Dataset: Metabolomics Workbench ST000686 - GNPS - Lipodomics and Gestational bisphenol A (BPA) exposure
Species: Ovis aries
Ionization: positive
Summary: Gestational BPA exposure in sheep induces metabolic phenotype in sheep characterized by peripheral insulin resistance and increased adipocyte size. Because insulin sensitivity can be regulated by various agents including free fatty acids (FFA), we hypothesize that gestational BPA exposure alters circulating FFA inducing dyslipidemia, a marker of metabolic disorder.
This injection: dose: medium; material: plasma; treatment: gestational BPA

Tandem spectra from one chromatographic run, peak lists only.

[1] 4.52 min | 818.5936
184.072; 13%
613.484; 1%
635.465; 10%
678.471; 1%
718.501; 2%
737.475; 1%
747.454; 1%
759.460; 17%
800.583; 6%
818.592; 100%

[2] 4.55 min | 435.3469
147.116; 5%
153.054; 8%
229.000; 4%
281.174; 3%
291.201; 4%
295.193; 5%
323.221; 7%
336.181; 6%
337.237; 6%
351.254; 5%
362.101; 4%
365.271; 6%
375.326; 4%
417.254; 3%
417.332; 4%
417.384; 9%
418.162; 50%
435.347; 100%

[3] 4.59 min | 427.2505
147.120; 1%
164.984; 9%
178.999; 18%
180.980; 8%
185.117; 2%
194.994; 6%
196.973; 1%
197.012; 1%
247.064; 11%
261.079; 4%
262.981; 2%
263.057; 2%
281.071; 1%
329.143; 3%
347.152; 1%
367.280; 1%
397.757; 1%
427.252; 100%

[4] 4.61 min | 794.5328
86.099; 1%
184.073; 9%
611.467; 17%
735.464; 20%
776.562; 17%
794.540; 100%

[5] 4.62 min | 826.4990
184.072; 20%
185.076; 4%
608.332; 4%
790.579; 2%
808.578; 66%
826.501; 100%

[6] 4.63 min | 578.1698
301.023; 4%
317.055; 9%
425.017; 4%
465.049; 30%
479.558; 3%
481.078; 100%
483.056; 4%
499.097; 6%
522.106; 70%
537.142; 9%
578.169; 76%

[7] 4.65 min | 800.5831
184.073; 27%
782.570; 100%
800.581; 56%

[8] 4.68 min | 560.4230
88.078; 2%
88.113; 38%
331.156; 1%
361.194; 1%
397.301; 8%
417.254; 6%
473.320; 22%
504.297; 5%
560.423; 100%

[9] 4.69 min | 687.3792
627.320; 100%
645.329; 56%
646.304; 29%
687.378; 6%

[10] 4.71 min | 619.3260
193.040; 15%
213.163; 15%
223.050; 100%
271.208; 23%
431.137; 62%
453.127; 37%
509.170; 16%
509.192; 12%
523.901; 24%
565.245; 58%

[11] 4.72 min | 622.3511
215.143; 9%
216.146; 7%
223.052; 25%
224.056; 15%
271.206; 15%
272.210; 20%
279.115; 25%
280.118; 21%
335.178; 16%
336.181; 26%
433.156; 15%
434.160; 19%
453.124; 24%
454.128; 37%
509.187; 47%
510.190; 100%
565.249; 15%
566.252; 78%

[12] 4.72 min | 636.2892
184.074; 8%
223.049; 21%
279.113; 5%
281.122; 9%
434.151; 12%
435.160; 21%
436.169; 6%
455.129; 18%
512.188; 25%
565.217; 33%
619.292; 14%
621.319; 56%
624.312; 100%
636.292; 50%

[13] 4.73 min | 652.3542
223.047; 6%
279.115; 9%
335.179; 3%
377.097; 5%
400.062; 3%
453.123; 4%
455.121; 5%
509.188; 19%
511.189; 10%
512.201; 7%
565.251; 20%
592.265; 5%
621.310; 100%
624.314; 9%
635.293; 5%
652.353; 64%

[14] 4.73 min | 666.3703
509.186; 12%
565.248; 11%
621.311; 100%
666.370; 96%

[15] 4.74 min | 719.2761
184.072; 7%
325.090; 1%
367.101; 1%
385.110; 1%
421.145; 1%
433.154; 1%
471.099; 1%
603.195; 1%
621.207; 1%
621.313; 1%
643.293; 1%
659.260; 2%
677.265; 2%
701.567; 1%
717.014; 1%
719.279; 100%

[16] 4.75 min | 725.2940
624.318; 7%
643.292; 100%
684.236; 27%
725.294; 44%

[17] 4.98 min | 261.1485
98.975; 100%
99.978; 27%
140.000; 13%
140.012; 3%
140.972; 7%
141.003; 36%
141.038; 14%
158.994; 7%
159.030; 27%
159.999; 5%
160.036; 10%
177.043; 14%
200.058; 4%
201.023; 10%
201.063; 11%
220.094; 7%

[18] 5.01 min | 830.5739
184.072; 2%
647.505; 12%
771.497; 22%
812.617; 2%
830.570; 100%

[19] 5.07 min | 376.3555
88.117; 1%
98.977; 4%
154.935; 1%
256.963; 34%
256.996; 2%
261.044; 2%
274.980; 15%
298.904; 3%
341.308; 4%
359.308; 3%
376.355; 100%

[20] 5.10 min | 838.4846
184.072; 15%
779.507; 2%
820.587; 48%
838.482; 100%

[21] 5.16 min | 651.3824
147.082; 2%
159.081; 6%
192.962; 4%
251.048; 8%
307.108; 10%
328.976; 5%
341.296; 3%
363.174; 18%
419.234; 12%
497.095; 2%
581.108; 52%
582.110; 6%
606.316; 3%
651.385; 100%

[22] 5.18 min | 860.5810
184.072; 1%
600.509; 1%
677.514; 11%
784.591; 2%
801.505; 20%
802.598; 2%
857.850; 1%
860.581; 100%

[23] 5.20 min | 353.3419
69.070; 100%
74.098; 7%
75.102; 7%
84.082; 4%
97.103; 6%
123.080; 3%
123.116; 7%
285.278; 28%
317.318; 19%
335.330; 25%

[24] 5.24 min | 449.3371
59.061; 100%
121.028; 10%
149.022; 43%
192.110; 13%
317.175; 6%
350.335; 4%
413.411; 5%
417.376; 9%
449.331; 32%

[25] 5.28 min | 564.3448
203.143; 3%
217.159; 2%
219.174; 62%
260.164; 24%
303.176; 3%
346.177; 43%
546.494; 2%
562.525; 2%
564.344; 100%

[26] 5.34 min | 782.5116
184.072; 18%
217.159; 1%
219.173; 8%
260.163; 8%
303.172; 2%
346.174; 6%
540.477; 23%
541.480; 2%
542.323; 2%
564.345; 11%
599.502; 3%
664.472; 10%
665.473; 4%
723.486; 1%
723.546; 2%
724.545; 17%
764.560; 43%
782.510; 100%

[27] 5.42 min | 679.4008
59.062; 12%
119.084; 1%
184.072; 9%
185.076; 1%
621.351; 12%
679.399; 100%

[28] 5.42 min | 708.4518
88.079; 2%
88.112; 29%
184.069; 3%
495.497; 11%
500.485; 2%
501.480; 5%
524.505; 4%
525.505; 29%
621.348; 29%
621.376; 3%
648.492; 4%
649.499; 52%
708.452; 100%

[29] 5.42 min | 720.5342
100.112; 1%
184.072; 8%
185.075; 1%
280.265; 2%
461.792; 3%
462.290; 1%
500.483; 9%
501.490; 3%
518.495; 9%
519.496; 3%
528.483; 2%
621.348; 24%
680.437; 5%
691.002; 4%
691.499; 4%
718.259; 1%
720.536; 100%

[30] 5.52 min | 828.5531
184.072; 27%
185.075; 4%
810.595; 100%

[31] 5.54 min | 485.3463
59.063; 31%
133.063; 11%
424.327; 13%
467.353; 100%

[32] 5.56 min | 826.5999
184.073; 27%
808.589; 100%
826.598; 66%

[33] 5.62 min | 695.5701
184.073; 7%
482.491; 3%
488.487; 2%
506.493; 1%
512.503; 17%
580.540; 1%
636.496; 33%
695.568; 100%

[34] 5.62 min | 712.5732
528.476; 11%
529.480; 61%
652.470; 11%
653.473; 100%

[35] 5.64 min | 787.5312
184.072; 20%
185.077; 4%
219.178; 2%
430.203; 2%
444.219; 5%
503.297; 3%
601.520; 2%
638.424; 2%
668.432; 3%
728.483; 2%
769.593; 54%
787.528; 100%

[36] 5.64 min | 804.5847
184.072; 100%
219.174; 81%
220.176; 68%
221.179; 28%
222.181; 6%
621.476; 3%
745.473; 4%
786.600; 34%
787.536; 16%

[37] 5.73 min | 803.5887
219.174; 100%
220.177; 77%
221.180; 19%
620.473; 4%
730.472; 3%
744.466; 4%
785.589; 3%
786.535; 24%

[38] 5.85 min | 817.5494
125.000; 2%
179.105; 4%
184.072; 39%
185.075; 2%
219.174; 28%
235.169; 2%
470.226; 2%
554.361; 2%
576.277; 2%
632.335; 3%
666.501; 2%
688.398; 6%
725.562; 2%
744.459; 7%
757.506; 2%
772.535; 3%
799.611; 3%
817.549; 100%

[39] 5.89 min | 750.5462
124.997; 1%
146.982; 1%
184.072; 25%
542.494; 29%
666.487; 12%
725.569; 3%
750.553; 100%

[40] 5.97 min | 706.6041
184.073; 100%
185.076; 44%
186.078; 36%
187.081; 5%
688.578; 4%

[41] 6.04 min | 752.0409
146.981; 4%
184.072; 15%
542.492; 10%
568.506; 26%
569.458; 3%
569.510; 56%
573.485; 3%
595.469; 7%
666.483; 17%
667.486; 7%
692.498; 25%
693.446; 6%
693.503; 100%
719.464; 9%
725.558; 49%
726.564; 13%
752.038; 25%

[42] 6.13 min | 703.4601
184.073; 100%
685.567; 4%
703.456; 21%

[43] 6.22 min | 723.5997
184.074; 8%
265.120; 2%
510.520; 3%
516.516; 2%
522.520; 1%
534.523; 1%
540.468; 1%
540.533; 15%
664.469; 2%
664.524; 33%
723.599; 100%

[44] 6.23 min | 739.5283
556.508; 60%
680.501; 100%

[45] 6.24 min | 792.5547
146.981; 1%
184.073; 10%
587.505; 2%
609.486; 9%
733.479; 10%
792.563; 100%

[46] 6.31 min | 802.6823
71.076; 1%
86.097; 8%
124.999; 1%
184.073; 19%
198.089; 4%
219.174; 1%
264.272; 1%
516.523; 1%
526.332; 1%
579.537; 2%
619.474; 2%
674.433; 1%
731.607; 4%
743.465; 2%
743.507; 1%
772.535; 1%
784.589; 4%
802.682; 100%

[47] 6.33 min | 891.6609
86.097; 6%
124.998; 1%
184.073; 14%
198.089; 3%
623.494; 1%
623.520; 1%
747.481; 1%
747.504; 1%
760.578; 1%
805.546; 1%
806.566; 6%
808.593; 3%
820.588; 13%
831.573; 1%
832.575; 1%
833.590; 3%
873.664; 2%
891.661; 100%

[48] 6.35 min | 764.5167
124.998; 3%
184.072; 66%
575.504; 5%
579.536; 100%
623.503; 23%
705.503; 4%
758.570; 8%

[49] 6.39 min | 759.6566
86.098; 4%
125.000; 8%
184.073; 100%
184.958; 7%
185.075; 35%
497.345; 4%
757.133; 13%

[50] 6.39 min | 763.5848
86.095; 1%
125.000; 3%
184.073; 30%
185.076; 13%
186.077; 8%
187.079; 3%
497.346; 1%
580.529; 1%
759.574; 9%
761.125; 2%
763.587; 100%

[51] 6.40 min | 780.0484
146.981; 13%
184.073; 13%
575.504; 20%
597.486; 77%
721.479; 100%
778.044; 5%

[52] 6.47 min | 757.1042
184.073; 100%
185.076; 9%
502.329; 3%

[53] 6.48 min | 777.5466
184.073; 3%
419.254; 1%
478.267; 1%
478.329; 12%
479.330; 2%
490.297; 1%
502.329; 16%
503.330; 2%
575.502; 6%
637.424; 2%
637.928; 1%
649.423; 6%
649.927; 2%
664.272; 1%
718.490; 2%
737.443; 3%
775.035; 1%
777.546; 100%

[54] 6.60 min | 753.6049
570.523; 65%
694.517; 100%

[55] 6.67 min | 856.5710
146.981; 5%
651.537; 11%
673.519; 90%
796.519; 7%
797.512; 100%
806.569; 4%
830.571; 5%
853.824; 5%

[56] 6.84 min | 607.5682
57.071; 1%
71.088; 2%
83.085; 1%
95.088; 1%
109.101; 1%
165.160; 1%
239.149; 2%
240.156; 2%
253.260; 1%
327.078; 1%
383.142; 3%
439.204; 4%
495.265; 13%
551.330; 8%
605.639; 1%
607.567; 100%

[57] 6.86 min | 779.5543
184.073; 4%
478.330; 11%
479.334; 1%
504.345; 14%
505.350; 3%
577.519; 4%
578.527; 1%
596.539; 2%
638.432; 2%
640.273; 1%
651.441; 4%
651.940; 3%
666.287; 1%
720.533; 3%
739.460; 2%
765.474; 1%
772.514; 1%
779.563; 100%

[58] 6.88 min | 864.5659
184.072; 9%
599.503; 8%
723.495; 21%
782.568; 97%
864.570; 100%

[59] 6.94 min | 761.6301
125.000; 6%
184.073; 100%
185.076; 42%
759.141; 9%

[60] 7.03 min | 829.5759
184.072; 32%
186.079; 1%
465.350; 2%
506.359; 7%
506.384; 1%
507.365; 2%
526.333; 10%
527.335; 1%
545.302; 2%
627.531; 2%
677.956; 5%
687.443; 4%
811.678; 3%
826.884; 2%
826.925; 2%
827.036; 1%
829.583; 100%
